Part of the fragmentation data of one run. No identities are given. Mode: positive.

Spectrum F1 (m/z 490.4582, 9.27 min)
107.0924:166 111.1151:153 131.0649:168 177.1643:155 182.1860:246 183.1910:147 243.0892:160 252.2276:303 253.2359:282 284.2923:1000 285.2943:363 364.3639:319 366.3674:177 376.3240:155 379.8136:206 420.3515:151 420.4153:660 490.4634:391

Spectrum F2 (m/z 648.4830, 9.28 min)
116.0667:155 135.0783:310 190.1210:582 217.1161:169 286.1087:221 286.1372:490 287.1342:231 304.1454:343 304.1663:410 322.1643:313 350.1541:246 378.2200:222 406.2128:317 434.2813:159 462.2751:331 490.3431:374 646.2443:1000 648.4813:265

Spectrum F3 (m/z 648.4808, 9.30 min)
188.1051:248 190.1234:431 240.1354:131 245.1154:197 286.1399:357 304.1551:368 322.1608:420 323.1693:167 350.1570:130 378.2266:335 406.2180:130 434.2804:179 462.2803:220 490.3597:190 536.3186:217 536.3546:190 646.2542:1000 648.4871:265

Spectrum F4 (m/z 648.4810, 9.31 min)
188.1035:225 190.1210:456 245.1207:228 246.1177:212 258.1508:307 276.1638:257 286.1422:910 287.1558:251 304.1511:1000 322.1714:406 323.1701:251 332.1440:203 350.1625:395 378.2227:471 388.2864:185 416.2690:220 490.3543:177 646.2595:556

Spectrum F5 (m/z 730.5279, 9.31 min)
126.0548:106 144.0650:187 145.0661:96 157.1189:102 240.0892:98 253.0842:129 295.1401:110 355.1396:104 396.2924:149 477.3226:97 554.3872:111 560.3456:105 589.5211:128 616.3664:106 618.4075:132 727.4875:144 728.5073:554 730.5187:1000

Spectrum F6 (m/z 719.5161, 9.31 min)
221.0814:178 235.0990:169 251.0439:202 267.0844:169 290.1311:256 327.0749:681 328.0831:348 453.2163:818 454.2238:326 467.2333:661 579.3751:368 580.3536:427 581.3622:166 593.3584:418 594.3731:624 595.3756:216 716.5117:207 719.5088:1000

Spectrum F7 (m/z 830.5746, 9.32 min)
211.0645:89 257.1127:57 262.1718:68 277.1080:60 298.1403:70 306.1777:73 334.1622:280 336.1237:55 598.4026:68 659.4061:98 665.4224:69 665.5737:75 710.5389:57 718.4448:86 768.5322:75 770.5518:98 828.5654:226 830.5784:1000

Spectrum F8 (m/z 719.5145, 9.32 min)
263.0983:146 284.2913:146 301.1410:133 327.0742:446 338.2677:132 346.9797:128 442.1563:129 453.2142:348 454.2192:242 467.2298:201 468.2290:159 577.5283:145 579.3536:442 593.3699:545 594.3815:235 654.0537:180 661.4814:129 719.5178:1000

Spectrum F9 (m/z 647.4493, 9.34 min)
149.0595:129 165.0530:152 190.1175:167 211.0548:407 215.0436:384 229.0778:111 246.1214:122 276.1576:123 286.1398:581 287.1483:177 294.1302:271 304.1537:465 322.1702:139 323.1825:143 378.2216:219 535.3271:134 587.4202:344 647.4525:1000

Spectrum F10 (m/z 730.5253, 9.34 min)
126.0533:94 220.1451:90 231.1767:153 239.0630:90 239.0922:325 258.1014:150 294.1328:648 342.0558:162 356.1199:109 358.1174:98 391.2860:843 417.2935:126 477.3139:140 560.2656:884 561.2645:541 562.2654:220 728.5141:191 730.5297:1000

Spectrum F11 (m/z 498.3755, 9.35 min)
121.0103:171 129.0674:652 135.0866:130 137.0375:694 138.0389:175 153.0002:223 155.0031:153 165.0563:143 168.0170:161 175.0125:178 207.1154:1000 223.1147:161 229.1165:138 233.1385:130 241.1007:113 263.1907:115 286.8071:130 318.7962:158

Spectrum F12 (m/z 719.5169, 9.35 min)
107.0863:338 204.0770:253 260.1253:243 268.1713:261 288.1263:283 290.1419:467 305.0543:266 306.1350:752 308.1504:387 327.0819:799 453.2170:578 454.2210:328 469.2698:266 579.3550:476 593.3812:1000 594.3787:434 596.3728:226 635.2966:253

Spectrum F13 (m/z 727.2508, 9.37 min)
135.1161:60 210.0696:58 211.0589:53 231.1769:59 294.1312:127 308.1494:96 350.2020:79 356.1110:136 391.2768:205 392.2986:67 398.2814:53 419.0034:57 480.3254:55 505.1920:52 560.2586:1000 561.2113:119 561.2654:394 562.2642:204

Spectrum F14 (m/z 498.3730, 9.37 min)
117.0686:264 129.0706:302 137.0010:102 137.0397:324 143.0880:119 153.0618:97 181.1529:107 201.7951:74 207.1147:1000 208.1182:182 208.8817:99 221.0995:81 223.0958:75 226.2117:92 241.1026:195 367.8033:102 410.0994:87 496.5035:74

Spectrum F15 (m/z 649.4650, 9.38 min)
195.0647:49 195.1007:43 196.0678:53 211.0600:50 213.0725:183 286.1396:74 294.1346:122 350.1483:45 378.2176:65 425.2102:53 475.2966:43 491.3566:47 535.3236:64 536.3175:44 537.3370:208 589.4326:125 647.4460:366 649.4617:1000

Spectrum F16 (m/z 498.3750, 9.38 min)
99.1147:148 105.0356:134 121.0583:126 129.0681:874 137.0405:563 153.1273:125 171.0178:273 201.9590:147 207.1126:1000 208.0728:128 208.1201:364 241.1006:420 258.1087:112 273.7995:109 308.8001:103 318.7915:227 381.7991:128 475.3864:118

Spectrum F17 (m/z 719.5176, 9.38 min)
157.0974:163 234.1482:217 262.1450:190 288.1243:163 306.1325:272 308.1399:229 309.1604:184 327.0734:876 365.2041:184 453.2111:576 467.2267:380 471.3729:161 577.5204:226 579.3554:473 580.3646:231 593.3710:457 594.3841:272 719.5125:1000

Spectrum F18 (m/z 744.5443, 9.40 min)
126.0535:236 138.0526:840 144.0643:132 168.0645:331 186.0755:496 204.0835:702 205.0880:114 251.0912:156 288.1240:127 308.1467:224 603.5316:193 604.5338:138 630.4001:182 632.4080:156 684.5129:284 741.4968:412 742.5100:450 744.5363:1000

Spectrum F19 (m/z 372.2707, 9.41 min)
136.0254:12 148.0168:40 149.0275:89 150.0353:35 162.0347:115 163.0378:16 165.0401:12 176.0503:35 190.0644:26 191.0637:13 204.0817:31 218.1005:20 232.1143:14 246.1301:28 260.1417:16 302.2008:16 316.2088:13 372.2685:1000

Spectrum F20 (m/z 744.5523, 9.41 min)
126.0537:138 138.0514:802 144.0634:231 168.0640:438 186.0744:382 195.0025:67 204.0853:1000 205.0872:72 206.0915:67 308.1511:240 572.3896:128 603.5260:127 632.4220:82 684.5300:185 685.5277:94 688.5233:74 741.4937:153 742.5102:276

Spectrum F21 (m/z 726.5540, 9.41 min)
210.0734:689 238.0731:298 250.1499:406 262.1378:300 284.1457:333 290.1347:448 293.1691:386 294.1350:533 308.1484:966 312.1412:348 340.2106:459 350.1951:398 382.2208:1000 424.2476:308 442.2697:506 554.3943:441 560.2761:304 666.5278:617

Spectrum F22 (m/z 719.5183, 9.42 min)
117.0880:128 234.1539:126 244.1270:177 244.1496:119 246.1523:144 260.1284:205 290.1365:157 308.1511:1000 327.0761:300 377.1843:115 453.2186:375 454.2277:203 467.2314:195 579.3578:177 593.3740:228 594.3909:200 715.9816:122 719.5161:872

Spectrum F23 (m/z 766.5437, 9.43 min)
138.0520:237 146.9082:246 186.0639:252 213.0424:226 217.1038:249 262.1469:345 306.1319:390 308.1484:1000 334.1460:232 351.1970:252 450.3445:232 524.3163:260 524.3654:223 525.3190:254 565.3583:243 705.5428:449 719.5067:633 720.5291:319

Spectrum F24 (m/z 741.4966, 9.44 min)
144.0634:99 168.0633:171 204.0828:114 216.1353:117 260.1255:114 262.1419:140 280.1506:184 290.1382:175 308.1482:671 309.1422:125 460.2679:129 572.3882:289 603.5253:121 632.4172:125 682.5020:103 684.5093:435 739.5520:104 741.4940:1000

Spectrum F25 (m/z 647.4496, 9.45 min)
165.0566:108 183.0667:44 193.0461:77 208.1327:70 211.0586:342 213.0679:93 215.0499:54 222.1547:46 363.1701:75 391.2788:51 474.2997:68 475.3068:184 476.3168:74 535.3228:213 537.3316:107 587.4323:176 588.4315:95 647.4499:1000

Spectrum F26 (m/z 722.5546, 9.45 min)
121.0996:135 216.1408:180 234.1443:187 244.1294:359 251.0885:173 262.1404:444 263.1280:108 263.1539:153 280.1507:175 290.1356:459 308.1468:1000 309.1471:118 452.3351:105 453.2158:142 467.2405:119 593.3715:207 719.5100:269 720.5200:165

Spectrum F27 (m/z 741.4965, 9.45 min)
195.0045:115 234.1370:106 244.1350:148 262.1423:326 280.1594:210 288.1197:171 290.1331:185 306.1293:111 308.1434:280 309.1541:294 419.2421:105 572.3938:345 576.2489:126 603.5484:182 682.5004:134 684.5119:441 739.4891:147 741.4982:1000

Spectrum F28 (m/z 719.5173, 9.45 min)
217.1180:138 218.1516:134 244.1336:422 262.1403:310 287.1398:104 290.1346:408 308.1490:1000 309.1527:116 327.0741:472 453.2151:239 454.2233:107 497.2764:383 579.3597:284 580.3586:220 593.3721:494 594.3879:320 717.5081:136 719.5103:799

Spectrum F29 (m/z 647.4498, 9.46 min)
137.0579:62 180.0899:68 193.0493:145 211.0348:67 211.0605:277 213.0742:140 423.1961:128 424.2098:128 475.3060:206 535.3220:553 536.3326:63 537.3303:64 587.4293:294 588.4235:62 589.4346:94 605.4343:63 645.4750:70 647.4503:1000

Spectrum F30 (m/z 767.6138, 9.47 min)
164.0026:209 173.1297:203 191.1084:212 251.0952:374 251.2641:252 272.1251:179 291.1245:224 306.1362:169 308.1462:1000 339.1536:182 369.1303:192 391.2876:271 418.2446:192 425.2021:175 427.2260:190 719.5039:415 721.5431:201 765.4904:289

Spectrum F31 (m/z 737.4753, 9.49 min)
137.0943:28 244.1327:28 262.1518:55 288.1149:31 290.1479:24 308.1469:108 493.3963:25 567.1957:24 575.4345:115 576.4346:32 675.4987:24 719.5094:29 719.5391:30 720.5284:57 735.4019:25 735.4388:31 735.5010:36 737.4758:1000

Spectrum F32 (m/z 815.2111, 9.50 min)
149.0424:110 221.0826:371 225.0410:124 239.0917:353 266.9945:117 281.0483:409 282.0536:190 285.0072:333 299.0574:617 341.0171:289 342.0150:105 355.0676:1000 356.0687:215 357.0673:110 359.0280:229 415.0316:177 416.0328:120 419.0035:146

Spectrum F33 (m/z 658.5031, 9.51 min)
179.0687:26 195.0689:22 197.0792:36 221.0785:27 304.1128:37 306.1351:30 432.2465:55 433.2476:44 434.2466:148 435.2527:30 544.3628:213 545.3619:71 546.3239:39 546.3737:301 547.3750:115 548.4091:32 656.4882:317 658.4971:1000

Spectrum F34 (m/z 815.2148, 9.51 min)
147.0619:511 149.0443:264 207.0318:328 221.0835:375 222.0841:217 239.0926:396 281.0492:264 285.0071:452 299.0642:607 326.9671:168 355.0686:1000 356.0673:293 357.0583:336 359.0352:275 416.0514:171 417.0461:192 475.0026:182 525.3040:182

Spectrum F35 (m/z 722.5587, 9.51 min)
189.1268:181 216.1338:202 218.1484:335 248.1298:191 262.1370:224 272.1228:173 280.1574:185 290.1376:328 308.1473:1000 309.1556:235 327.0803:197 382.2313:146 468.2368:161 551.3118:138 579.3411:143 593.3788:374 719.5188:547 720.5145:369

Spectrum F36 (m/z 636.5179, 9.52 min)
150.0850:207 163.1080:144 175.0729:89 190.1197:409 191.1225:129 192.1351:506 216.0960:159 218.1135:204 220.0940:466 234.1072:66 246.1137:93 262.1072:979 263.1049:140 264.1193:1000 265.1210:103 280.1163:206 327.0746:83 453.2189:95

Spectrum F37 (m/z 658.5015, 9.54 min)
124.0902:11 146.9095:12 227.0867:12 297.2092:15 322.1191:20 398.3459:13 416.2426:27 432.2272:19 434.2487:84 435.2410:12 544.3613:96 545.3732:11 546.3743:206 547.3776:67 548.3975:20 563.4819:15 656.4852:136 658.4995:1000

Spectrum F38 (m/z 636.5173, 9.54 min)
147.1191:44 150.0919:123 163.1080:117 190.1190:177 191.1254:40 192.1349:251 218.1141:157 220.0974:134 220.1300:39 236.1236:250 237.1245:74 262.1053:102 263.1084:36 264.1219:1000 265.1258:89 310.3042:38 327.0790:73 453.2197:45

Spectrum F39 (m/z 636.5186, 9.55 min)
150.0905:45 151.0888:48 163.1114:106 165.1285:53 168.0977:40 190.1201:233 192.1376:290 218.1167:177 220.1310:70 236.1260:316 264.1199:1000 265.1235:172 282.1314:45 327.0736:91 453.2229:43 454.2211:52 579.3585:55 580.3824:42

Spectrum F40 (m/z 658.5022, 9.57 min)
167.9901:12 175.0724:13 177.1732:16 227.0875:20 228.0902:12 265.1305:15 322.1241:22 323.1389:14 338.2079:16 417.2534:12 432.2310:24 434.2522:144 435.2582:18 546.3772:346 547.3845:108 548.3885:32 656.4792:27 658.4986:1000

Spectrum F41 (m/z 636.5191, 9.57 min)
107.0499:93 150.0892:138 163.1150:97 163.1455:53 190.1208:310 191.1283:82 192.1354:351 207.0683:65 208.1305:96 218.1146:158 236.1310:375 264.1235:1000 265.1256:151 282.1349:81 327.0768:137 453.2194:106 579.3647:105 580.3488:74

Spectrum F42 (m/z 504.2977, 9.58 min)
123.0764:51 131.0835:103 133.0996:37 136.0173:36 161.1304:32 163.1416:31 165.1304:30 166.9607:30 167.9896:1000 168.9964:144 169.9899:114 189.1833:38 220.0977:37 251.0397:34 269.1608:40 285.2977:56 295.2120:49 310.9557:40

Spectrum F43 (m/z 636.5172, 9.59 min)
156.0989:102 162.1234:82 165.1268:111 190.1228:226 192.1347:383 194.1409:83 207.0650:113 218.1137:133 220.1262:113 234.1039:98 236.1296:476 262.1029:284 264.0885:161 264.1199:1000 265.1209:240 327.0785:200 453.2156:419 579.3548:251

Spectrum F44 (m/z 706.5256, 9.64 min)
177.0899:1000 177.1724:109 178.0893:262 193.1168:141 263.1929:179 265.1339:122 265.1764:514 337.2314:525 338.2372:155 353.2689:132 362.1997:95 425.3206:95 438.2813:104 550.4122:147 551.4122:108 579.3696:144 594.4053:214 706.5235:615

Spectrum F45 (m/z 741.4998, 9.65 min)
222.1485:108 295.1071:71 305.1412:80 306.2174:96 309.1313:107 313.0976:65 333.1332:69 353.3023:64 401.0095:67 551.5026:95 569.4243:79 575.4897:69 603.5300:102 664.0284:72 684.5183:67 738.4780:102 739.4960:417 741.4998:1000

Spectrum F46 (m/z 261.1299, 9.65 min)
115.9634:88 116.9573:41 124.0613:93 148.0328:73 174.8963:101 186.0489:37 194.8656:116 203.0452:68 204.8607:81 213.8938:86 219.1000:60 227.8971:80 230.8715:90 234.9019:54 261.1292:1000

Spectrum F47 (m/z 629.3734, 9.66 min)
101.0671:168 217.1057:140 239.0818:132 265.1833:128 281.0276:132 301.0476:180 301.1372:168 316.2426:124 431.2386:157 519.3439:140 544.5466:180 565.4207:140 585.5377:161 625.4962:145 627.2878:149 627.4415:185 627.6089:130 629.3762:1000

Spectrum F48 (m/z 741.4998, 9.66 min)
137.1057:128 195.0102:81 221.0767:154 249.0761:83 288.2017:90 293.0859:112 295.0836:91 306.1341:109 341.0210:127 363.2811:81 389.2013:89 395.1497:92 571.4474:85 603.5350:310 633.3859:113 682.5003:89 739.4852:257 741.4971:1000

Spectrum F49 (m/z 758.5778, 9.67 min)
98.0574:129 126.0554:238 138.0538:1000 139.0556:182 144.0571:171 168.0618:592 186.0454:102 186.0732:725 187.0798:91 188.0811:94 195.0008:168 202.1393:98 204.0845:839 206.0862:101 241.0637:89 323.1463:113 368.1200:92 755.5031:91

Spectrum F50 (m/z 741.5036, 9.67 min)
105.0542:107 149.0853:97 153.1265:107 176.0728:142 195.0028:152 249.1167:104 267.0815:130 341.0123:194 351.1927:106 396.2253:111 396.2594:97 513.8172:101 575.4233:138 576.4415:148 683.4925:111 738.5139:100 739.4915:789 741.4957:1000

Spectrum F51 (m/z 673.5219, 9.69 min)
167.0690:25 177.0865:1000 177.1240:35 178.0911:151 193.1186:423 249.1412:48 265.1745:387 266.1782:53 278.0274:28 291.0208:24 337.2345:492 339.2824:28 409.2943:34 425.3188:70 468.0269:26 497.3781:164 499.3773:43 670.5029:63

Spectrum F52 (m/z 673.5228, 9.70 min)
117.9586:56 173.1261:65 175.1459:56 177.0866:1000 178.0938:104 180.1020:85 193.1263:185 211.0602:48 265.1749:230 266.1862:49 337.2334:379 353.2719:45 409.2949:64 425.3196:131 431.3426:57 497.3722:165 670.4690:85 671.5480:53

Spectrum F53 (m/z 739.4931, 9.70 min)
200.1016:28 249.1119:28 259.2340:36 280.1288:29 282.1428:28 311.1303:35 325.1936:28 337.2313:28 413.9673:30 467.3512:29 521.4015:33 532.2103:30 623.4106:37 630.4327:29 679.4332:33 721.5210:31 737.4753:29 739.4887:1000

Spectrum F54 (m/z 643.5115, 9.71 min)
137.0556:21 160.9344:18 177.0873:1000 178.0890:107 179.0921:18 193.1183:528 193.1711:19 235.1621:22 265.1783:36 265.2065:24 284.0873:24 337.1620:28 337.2341:420 338.2379:77 353.2694:30 409.2896:47 497.3777:97 498.3787:35

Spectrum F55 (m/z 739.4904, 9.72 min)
157.1221:105 173.1382:65 231.0947:73 238.0916:80 239.1216:78 308.1271:73 355.2835:78 414.7348:73 511.2892:86 512.1812:69 530.9490:81 567.3287:178 571.2956:165 681.4657:87 701.4522:183 720.5184:71 737.4837:70 739.5015:1000

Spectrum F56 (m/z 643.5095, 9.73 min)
167.0929:39 177.0872:1000 178.0902:76 191.1056:45 193.1183:340 209.1446:35 209.2538:35 267.1781:37 280.1454:36 337.2366:492 338.2320:64 339.2436:37 353.2669:157 497.3753:200 498.3860:53 633.9713:39 640.4425:37 641.4333:53

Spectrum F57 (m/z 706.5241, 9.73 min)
139.0914:151 166.1237:126 177.0826:138 266.8244:135 270.1169:166 306.1313:243 320.9753:121 333.2553:166 345.2313:133 363.1908:149 374.2670:174 492.3454:127 497.3575:116 539.3360:146 594.4006:358 607.4056:124 662.5284:137 706.5262:1000

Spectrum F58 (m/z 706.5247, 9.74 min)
245.1417:143 288.1170:322 316.1939:283 318.1993:204 333.1455:141 362.1903:343 418.2443:170 428.2352:172 437.2621:141 474.3263:153 482.2807:262 492.3226:228 513.1698:145 520.5333:183 594.3984:785 595.3944:315 595.4293:301 706.5273:1000

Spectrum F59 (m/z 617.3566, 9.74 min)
203.1354:96 217.1496:124 219.1384:107 219.1691:1000 220.1756:244 233.1826:111 287.1632:168 312.0159:100 330.0114:102 333.1040:141 335.0987:323 351.1278:253 352.1221:107 477.7584:107 540.0209:113 551.2658:114 569.2934:131 615.3712:106

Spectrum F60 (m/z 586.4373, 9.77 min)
250.0616:82 251.0614:44 282.1313:37 282.1578:119 287.9293:44 306.1155:45 307.1238:31 324.1984:49 362.1812:149 418.2503:305 419.2494:98 474.3118:1000 475.3102:317 476.3115:33 530.2862:57 530.3669:220 531.3762:157 558.0113:123

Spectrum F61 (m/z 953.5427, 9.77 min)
415.1662:154 563.2288:1000 563.2902:95 564.2265:333 565.2258:104 569.2316:118 569.3154:109 619.2891:748 619.3319:129 620.2970:369 675.3445:568 676.3519:233 711.3005:119 713.2982:103 729.3052:132 731.4232:237 732.4181:340 767.3390:109

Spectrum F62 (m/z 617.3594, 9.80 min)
101.9896:45 197.1590:46 219.1723:1000 220.1794:200 221.1835:62 279.0925:44 291.1006:75 317.0794:76 333.1107:195 335.0872:48 339.1317:54 351.1224:198 450.2446:52 455.9941:52 475.1848:100 556.2429:47 590.8313:45 615.5739:92

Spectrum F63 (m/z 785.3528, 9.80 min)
149.1353:143 159.0869:186 163.1136:285 205.1245:193 219.1730:497 231.0881:140 233.0689:154 282.2520:150 415.1785:300 457.1941:252 563.2292:1000 564.2354:556 619.2941:633 620.2876:126 621.2871:160 647.5858:133 711.2827:280 767.3546:126

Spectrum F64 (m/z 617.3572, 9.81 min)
203.1512:109 219.1752:1000 220.1422:63 220.1781:107 317.0786:83 333.1123:148 336.1243:129 349.1353:94 351.1225:363 352.1407:82 477.2990:58 495.2083:89 536.2359:67 540.0139:97 552.2845:69 570.3171:81 579.2141:58 615.3743:114

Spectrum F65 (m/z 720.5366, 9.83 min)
234.1546:200 262.1437:166 281.1733:97 303.1245:109 324.1444:136 340.1662:105 392.2721:104 410.2924:107 452.2984:320 467.2228:119 548.3950:152 564.4282:220 565.4196:104 593.3720:231 608.4238:109 608.5004:159 660.5041:137 720.5417:1000

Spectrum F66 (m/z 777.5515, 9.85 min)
201.0494:104 221.0796:116 222.0952:91 267.0876:350 268.0974:100 285.0971:338 298.0954:97 554.0264:90 579.3895:159 606.4156:94 717.5344:139 718.5652:131 719.4518:91 719.5287:121 720.5244:153 775.5362:439 775.6068:111 777.5527:1000

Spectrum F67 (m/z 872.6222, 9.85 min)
219.1786:64 230.1493:81 290.1673:55 316.1527:74 349.0875:67 349.1862:55 362.1582:115 378.1634:77 393.2203:63 420.1819:67 532.3192:77 588.4451:64 727.4915:63 812.6069:129 813.6050:100 816.5297:64 870.6260:217 872.6258:1000

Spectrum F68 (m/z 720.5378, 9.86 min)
105.0737:106 278.1373:182 322.1652:120 346.2714:115 452.3060:229 453.2152:233 453.3085:139 496.2938:144 497.2838:102 497.3106:99 504.4131:125 548.3965:152 579.3549:121 593.3664:94 608.4120:658 609.4233:128 610.4096:120 720.5350:1000

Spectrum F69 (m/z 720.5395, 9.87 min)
278.1419:179 324.1431:237 327.0768:119 328.0843:69 390.2606:94 436.2671:286 437.2733:87 452.2990:163 454.2785:75 496.2909:221 497.2908:94 548.4016:195 549.3954:128 566.4034:140 607.3930:82 608.4126:759 609.4249:174 720.5459:1000

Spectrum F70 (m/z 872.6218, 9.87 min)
226.1579:44 289.1599:39 305.1649:70 306.1684:51 316.1515:50 344.1537:68 362.1558:103 409.2433:36 488.1855:36 584.3885:50 695.2777:37 761.4992:58 812.6091:118 812.6827:35 813.5925:64 816.5798:36 870.6041:201 872.6227:1000

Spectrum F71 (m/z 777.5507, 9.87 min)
117.0923:98 249.0740:83 258.2540:70 265.0649:124 267.0845:532 268.0960:123 285.0858:112 305.1523:81 335.1845:71 551.2798:71 594.3778:115 656.4749:70 665.4230:108 715.4979:139 717.5082:134 719.5310:120 775.5365:367 777.5413:1000

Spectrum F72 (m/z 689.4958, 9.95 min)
111.1198:35 122.9716:33 125.1262:24 133.9395:28 203.1347:24 207.1029:47 235.0911:30 332.1588:32 403.2545:24 465.2473:192 466.2436:55 577.3660:206 578.3838:149 630.3889:41 645.3666:31 685.6171:26 686.8010:47 689.4985:1000

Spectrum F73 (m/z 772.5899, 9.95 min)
126.0532:374 138.0536:1000 138.1218:156 144.0631:271 144.0808:171 168.0661:750 186.0736:713 195.0035:329 204.0857:740 251.1943:162 265.0635:171 307.1526:132 322.2070:141 391.2739:181 473.2628:116 511.3611:447 512.3597:322 772.5840:574

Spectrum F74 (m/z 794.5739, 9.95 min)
125.0732:186 126.0532:261 138.0555:205 322.1507:155 329.1059:158 507.3022:145 520.3185:131 524.2396:158 524.3187:308 548.3923:160 552.3444:202 629.4470:134 733.5496:129 774.6843:141 790.5763:569 791.5624:562 792.5954:229 794.5850:1000

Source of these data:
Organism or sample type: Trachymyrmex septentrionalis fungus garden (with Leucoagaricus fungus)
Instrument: maXis
Latitude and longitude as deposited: 34.39 N, 79.00 W
Method: UPLC C18 reversed phase, maXis Q-TOF, ESI positive
Material: fungus garden
Extract: dichloromethane-methanol 2:1
Setting: North Carolina (colony collection site)
Health: healthy
Dataset: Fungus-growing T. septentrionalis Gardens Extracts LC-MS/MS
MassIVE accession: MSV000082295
